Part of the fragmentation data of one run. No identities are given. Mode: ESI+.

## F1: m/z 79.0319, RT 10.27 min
picco 61.011: 34
picco 62.019: 9
picco 62.990: 3
picco 63.998: 100

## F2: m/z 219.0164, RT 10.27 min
picco 61.011: 2
picco 116.966: 3
picco 130.982: 7
picco 144.998: 28
picco 159.013: 100
picco 173.029: 8
picco 176.970: 2
picco 205.001: 2
picco 219.017: 11

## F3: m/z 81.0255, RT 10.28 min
picco 63.007: 36
picco 64.014: 8
picco 64.986: 4
picco 65.994: 100

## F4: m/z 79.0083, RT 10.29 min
picco 61.011: 34
picco 62.019: 9
picco 62.990: 4
picco 63.998: 100

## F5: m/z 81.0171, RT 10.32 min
picco 63.007: 21
picco 64.014: 5
picco 64.986: 2
picco 65.994: 59
picco 81.017: 100

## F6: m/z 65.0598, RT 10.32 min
picco 51.065: 99
picco 54.785: 80
picco 60.924: 86
picco 61.206: 89
picco 62.990: 100

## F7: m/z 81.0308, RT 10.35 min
picco 63.007: 35
picco 64.014: 8
picco 64.986: 3
picco 65.994: 100

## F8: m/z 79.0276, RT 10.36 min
picco 61.011: 34
picco 62.019: 8
picco 62.990: 3
picco 63.998: 100

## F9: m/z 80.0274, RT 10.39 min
picco 53.039: 2
picco 62.010: 8
picco 62.014: 22
picco 62.990: 1
picco 63.018: 2
picco 63.022: 5
picco 63.998: 36
picco 64.997: 24
picco 65.001: 30
picco 80.025: 100

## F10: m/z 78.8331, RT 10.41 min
picco 61.011: 34
picco 62.019: 8
picco 62.990: 4
picco 63.998: 100

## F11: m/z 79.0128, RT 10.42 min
picco 61.011: 34
picco 62.019: 9
picco 62.990: 4
picco 63.998: 100

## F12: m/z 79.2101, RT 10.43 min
picco 61.011: 34
picco 62.019: 8
picco 62.990: 4
picco 63.998: 100

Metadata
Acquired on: Q Exactive HF
Preparation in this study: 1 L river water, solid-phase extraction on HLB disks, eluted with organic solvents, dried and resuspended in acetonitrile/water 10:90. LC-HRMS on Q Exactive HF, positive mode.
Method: LC-HRMS Q Exactive HF, positive mode
Extract: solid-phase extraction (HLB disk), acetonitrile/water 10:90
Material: river surface water
Setting: river, Luxembourg monitoring
Data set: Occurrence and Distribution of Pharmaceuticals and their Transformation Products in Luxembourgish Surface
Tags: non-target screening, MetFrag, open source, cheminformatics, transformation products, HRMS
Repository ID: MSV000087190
